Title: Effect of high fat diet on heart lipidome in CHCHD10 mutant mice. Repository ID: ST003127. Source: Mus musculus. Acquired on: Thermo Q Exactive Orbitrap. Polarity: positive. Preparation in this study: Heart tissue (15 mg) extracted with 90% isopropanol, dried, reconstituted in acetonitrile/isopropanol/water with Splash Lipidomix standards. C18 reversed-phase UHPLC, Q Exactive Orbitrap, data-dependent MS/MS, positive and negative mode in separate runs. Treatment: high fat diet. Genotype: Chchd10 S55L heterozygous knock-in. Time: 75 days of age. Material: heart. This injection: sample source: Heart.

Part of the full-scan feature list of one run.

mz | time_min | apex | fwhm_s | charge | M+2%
939.5399 | 16.24 | 7.2e5 | 9 | - | -
429.3719 | 16.24 | 4.8e5 | 23 | - | -
794.5087 | 16.26 | 5.5e6 | 9 | 1 | 15
531.4076 | 16.26 | 2.0e6 | 31 | 1 | -
913.5258 | 16.26 | 2.0e6 | 12 | 1 | -
776.5825 | 16.26 | 6.9e5 | 7 | - | -
955.5243 | 16.26 | 5.4e5 | 8 | - | -
816.4857 | 16.26 | 4.9e5 | 5 | - | -
625.5168 | 16.26 | 3.3e5 | 7 | - | -
778.5737 | 16.28 | 2.4e6 | 12 | 1 | -
714.5074 | 16.28 | 1.3e6 | 15 | 1 | -
810.4773 | 16.28 | 9.9e5 | 7 | - | -
778.5380 | 16.28 | 5.8e5 | 10 | 1 | -
786.5288 | 16.28 | 3.6e5 | 6 | - | -
890.6351 | 16.28 | 3.1e5 | 7 | - | -
884.6113 | 16.30 | 1.3e6 | 13 | 1 | -
922.5808 | 16.30 | 5.3e5 | 7 | - | -
745.4959 | 16.30 | 5.0e5 | 7 | - | -
718.5349 | 16.30 | 3.2e5 | 10 | - | -
814.5715 | 16.30 | 2.9e5 | 7 | - | -
728.5178 | 16.32 | 3.7e6 | 10 | 1 | 18
862.6218 | 16.32 | 6.9e5 | 12 | 1 | -
445.3672 | 16.32 | 3.4e5 | 21 | - | -
810.5330 | 16.34 | 8.7e5 | 8 | 1 | -
777.0547 | 16.34 | 5.7e5 | 5 | - | -
792.5892 | 16.36 | 4.9e6 | 14 | 1 | 7
743.5320 | 16.36 | 1.4e6 | 9 | - | -
726.0581 | 16.36 | 1.1e6 | 6 | - | -
793.5473 | 16.36 | 1.0e6 | 9 | - | -
744.4935 | 16.36 | 9.0e5 | 9 | - | -
912.6373 | 16.36 | 5.5e5 | 6 | 1 | -
703.6245 | 16.38 | 3.7e6 | 9 | - | -
1076.8405 | 16.38 | 1.1e6 | 5 | 2 | -
722.5469 | 16.38 | 1.1e6 | 7 | 2 | -
1128.8383 | 16.38 | 7.1e5 | 6 | - | -
880.5804 | 16.38 | 6.2e5 | 12 | - | -
828.6095 | 16.40 | 7.4e5 | 10 | 1 | -
804.5875 | 16.40 | 7.0e5 | 10 | - | -
805.5920 | 16.40 | 6.9e5 | 8 | - | -
787.5231 | 16.40 | 6.6e5 | 6 | - | -
826.5952 | 16.40 | 4.7e5 | 13 | - | -
794.5660 | 16.42 | 2.2e6 | 17 | - | -
522.5971 | 16.42 | 1.6e6 | 12 | 1 | -
752.5200 | 16.42 | 1.0e6 | 9 | 1 | -
819.6083 | 16.42 | 5.9e5 | 7 | - | -
796.5840 | 16.44 | 2.5e6 | 10 | 1 | 18
704.6283 | 16.44 | 1.7e6 | 10 | - | -
722.5116 | 16.44 | 4.5e5 | 12 | - | -
812.5400 | 16.46 | 7.8e5 | 9 | - | -
721.5852 | 16.46 | 6.4e5 | 7 | - | -
881.5067 | 16.46 | 5.4e5 | 6 | - | -
685.5632 | 16.46 | 4.1e5 | 9 | - | -
949.5080 | 16.47 | 4.5e5 | 7 | - | -
874.4947 | 16.49 | 3.0e6 | 9 | 1 | 24
795.5699 | 16.49 | 1.3e6 | 16 | - | -
754.5335 | 16.49 | 8.9e5 | 9 | - | -
760.6265 | 16.51 | 2.8e6 | 9 | 1 | -
746.5122 | 16.53 | 4.0e6 | 11 | 1 | -
766.5731 | 16.53 | 3.4e6 | 15 | 1 | -
577.5181 | 16.53 | 1.8e6 | 14 | - | -
740.5574 | 16.53 | 1.4e6 | 9 | - | -
937.6644 | 16.53 | 1.2e6 | 9 | 1 | -
840.6223 | 16.55 | 1.4e6 | 7 | - | -
578.5207 | 16.55 | 1.1e6 | 7 | - | -
820.5218 | 16.57 | 5.0e6 | 8 | 1 | -
869.5518 | 16.65 | 2.0e6 | 10 | - | -
910.5473 | 16.67 | 5.7e6 | 16 | - | -
850.5589 | 16.67 | 2.7e6 | 15 | 1 | -
372.3184 | 16.68 | 1.4e6 | 7 | - | -
974.6678 | 16.70 | 1.3e6 | 13 | - | -
735.5136 | 16.70 | 5.8e5 | 9 | - | -
341.3044 | 16.72 | 4.3e6 | 13 | 1 | -
932.6185 | 16.72 | 4.2e6 | 13 | 1 | -
583.3235 | 16.72 | 2.5e6 | 11 | - | -
603.2922 | 16.72 | 2.4e6 | 6 | - | -
911.5504 | 16.72 | 2.1e6 | 14 | - | -
769.5929 | 16.72 | 7.3e5 | 9 | - | -
604.5385 | 16.72 | 5.8e5 | 8 | - | -
820.5823 | 16.74 | 5.0e6 | 14 | 1 | -
645.5442 | 16.74 | 3.8e6 | 11 | 1 | -
654.5523 | 16.74 | 3.3e6 | 11 | - | -
988.6823 | 16.74 | 2.9e6 | 10 | - | -
925.5146 | 16.74 | 2.9e6 | 14 | - | -
361.2730 | 16.74 | 1.2e6 | 9 | - | -
904.5143 | 16.76 | 1.7e6 | 8 | - | -
770.5688 | 16.76 | 1.5e6 | 3 | - | -
734.5099 | 16.78 | 1.6e6 | 11 | - | -
653.5493 | 16.80 | 6.1e6 | 11 | - | -
830.5651 | 16.80 | 3.9e6 | 15 | 1 | -
913.5790 | 16.80 | 3.5e6 | 11 | 1 | -
865.6411 | 16.80 | 2.0e6 | 9 | - | -
926.5195 | 16.80 | 1.1e6 | 14 | - | -
876.5722 | 16.82 | 1.8e6 | 5 | 1 | -
531.4073 | 16.82 | 1.8e6 | 11 | 1 | -
898.5795 | 16.82 | 1.4e6 | 6 | - | -
802.4753 | 16.84 | 1.6e6 | 6 | - | -
884.6155 | 16.84 | 1.2e6 | 8 | - | -
851.6250 | 16.84 | 1.1e6 | 7 | - | -
861.6185 | 16.84 | 1.0e6 | 7 | - | -
802.5961 | 16.84 | 4.9e5 | 6 | - | -
891.6574 | 16.86 | 1.5e6 | 6 | 1 | -
812.5163 | 16.88 | 5.7e6 | 6 | 1 | -
649.5174 | 16.88 | 5.5e6 | 11 | 1 | -
742.5745 | 16.88 | 1.7e6 | 13 | - | -
788.5099 | 16.88 | 1.5e6 | 8 | - | -
828.4895 | 16.88 | 1.2e6 | 5 | - | -
623.4792 | 16.88 | 9.6e5 | 13 | - | -
762.5272 | 16.89 | 1.3e6 | 16 | - | -
796.5240 | 16.93 | 3.3e6 | 16 | - | -
774.5428 | 16.93 | 1.8e6 | 8 | - | -
722.5117 | 16.95 | 2.5e6 | 13 | - | -
723.5146 | 16.99 | 2.0e6 | 9 | - | -
758.4362 | 17.01 | 3.7e6 | 13 | - | -
551.5026 | 17.01 | 2.0e6 | 8 | - | -
823.5961 | 17.03 | 1.8e6 | 11 | - | -
784.6809 | 17.07 | 4.3e6 | 14 | - | -
885.5475 | 17.12 | 2.6e6 | 10 | 1 | -
835.5358 | 17.12 | 7.8e5 | 11 | - | -
771.5138 | 17.14 | 4.0e6 | 15 | 1 | -
701.2340 | 17.14 | 1.2e6 | 8 | - | -
700.2319 | 17.16 | 1.6e6 | 13 | - | -
391.2836 | 17.16 | 1.2e6 | 6 | - | -
826.5598 | 17.18 | 3.9e6 | 11 | 1 | -
834.5276 | 17.18 | 2.1e6 | 15 | 1 | -
638.6053 | 17.18 | 7.3e5 | 7 | - | -
822.5411 | 17.20 | 4.3e6 | 10 | 1 | -
860.5435 | 17.20 | 1.1e6 | 9 | - | -
649.5165 | 17.20 | 7.5e5 | 6 | - | -
804.5490 | 17.22 | 1.8e6 | 10 | 1 | -
909.5438 | 17.22 | 1.5e6 | 13 | - | -
727.5730 | 17.24 | 1.8e6 | 6 | - | -
910.6330 | 17.24 | 7.3e5 | 8 | - | -
734.5598 | 17.26 | 8.8e5 | 15 | - | -
388.3417 | 17.26 | 7.3e5 | 9 | - | -
641.3032 | 17.28 | 7.5e5 | 9 | - | -
706.5415 | 17.28 | 6.6e5 | 15 | - | -
599.5025 | 17.30 | 4.6e6 | 10 | 1 | -
814.5696 | 17.30 | 3.4e6 | 9 | 1 | -
724.5280 | 17.30 | 2.3e6 | 10 | 1 | -
690.5080 | 17.30 | 1.4e6 | 13 | - | -
841.6413 | 17.30 | 1.2e6 | 6 | - | -
774.5436 | 17.30 | 6.1e5 | 6 | - | -
820.5466 | 17.32 | 3.0e6 | 14 | 1 | -
811.5246 | 17.32 | 1.6e6 | 9 | - | -
862.6201 | 17.32 | 1.1e6 | 11 | - | -
710.5122 | 17.32 | 9.7e5 | 7 | - | -
781.6211 | 17.32 | 7.3e5 | 6 | - | -
682.5602 | 17.33 | 1.2e6 | 9 | - | -
798.5343 | 17.33 | 9.0e5 | 6 | - | -
809.5239 | 17.35 | 1.8e6 | 8 | - | -
846.5407 | 17.35 | 1.7e6 | 10 | 1 | -
698.5108 | 17.35 | 7.9e5 | 8 | 1 | -
860.6163 | 17.37 | 5.4e6 | 25 | 1 | -
776.5530 | 17.37 | 2.7e6 | 9 | - | -
700.5713 | 17.37 | 2.5e6 | 9 | 1 | -
605.5406 | 17.37 | 2.4e6 | 22 | - | -
766.4427 | 17.37 | 1.3e6 | 11 | - | -
778.5367 | 17.37 | 1.2e6 | 15 | 1 | -
499.5209 | 17.37 | 1.0e6 | 7 | - | -
517.5319 | 17.37 | 4.5e5 | 10 | - | -
371.3151 | 17.39 | 3.8e6 | 911 | - | -
867.6562 | 17.39 | 1.9e6 | 10 | - | -
808.5211 | 17.41 | 3.1e6 | 9 | - | -
690.5423 | 17.41 | 2.4e6 | 10 | 1 | -
804.4937 | 17.41 | 1.6e6 | 15 | 1 | -
749.6153 | 17.43 | 5.1e6 | 11 | 1 | -
653.5497 | 17.43 | 4.0e6 | 10 | 1 | -
775.5929 | 17.43 | 3.3e6 | 13 | 1 | -
822.5407 | 17.43 | 1.2e6 | 10 | - | -
814.5441 | 17.43 | 1.1e6 | 9 | - | -
930.6053 | 17.45 | 4.9e6 | 11 | 1 | 22
913.5775 | 17.45 | 2.6e6 | 10 | 1 | -
785.6626 | 17.45 | 2.0e6 | 9 | - | -
856.5832 | 17.45 | 4.1e5 | 8 | - | -
911.5608 | 17.47 | 6.2e6 | 10 | 1 | -
850.5567 | 17.47 | 1.4e6 | 15 | - | -
767.6351 | 17.47 | 1.1e6 | 8 | - | -
990.6997 | 17.47 | 7.9e5 | 6 | - | -
853.6435 | 17.47 | 7.9e5 | 9 | - | -
731.6036 | 17.49 | 1.0e6 | 9 | 1 | -
651.5331 | 17.49 | 7.8e5 | 11 | - | -
716.5559 | 17.51 | 2.5e6 | 8 | - | -
927.5318 | 17.51 | 1.1e6 | 7 | - | -
751.5999 | 17.51 | 9.1e5 | 8 | - | -
492.4770 | 17.51 | 7.8e5 | 9 | - | -
804.5872 | 17.55 | 4.5e6 | 10 | 1 | -
766.6314 | 17.55 | 2.8e6 | 9 | - | -
918.6867 | 17.55 | 1.3e6 | 8 | 1 | -
798.5318 | 17.55 | 8.6e5 | 10 | - | -
814.5707 | 17.56 | 3.0e6 | 8 | - | -
818.5668 | 17.56 | 2.2e6 | 13 | 1 | -
1191.7713 | 17.56 | 1.1e6 | 10 | 1 | -
594.5816 | 17.56 | 6.2e5 | 6 | - | -
774.5900 | 17.58 | 3.0e6 | 10 | - | -
792.6654 | 17.58 | 2.1e6 | 6 | - | -
463.3315 | 17.58 | 1.8e6 | 9 | - | -
576.5706 | 17.58 | 1.4e6 | 9 | - | -
738.6216 | 17.58 | 8.7e5 | 8 | 1 | -
844.6188 | 17.58 | 6.1e5 | 7 | - | -
780.5850 | 17.58 | 3.8e5 | 6 | - | -
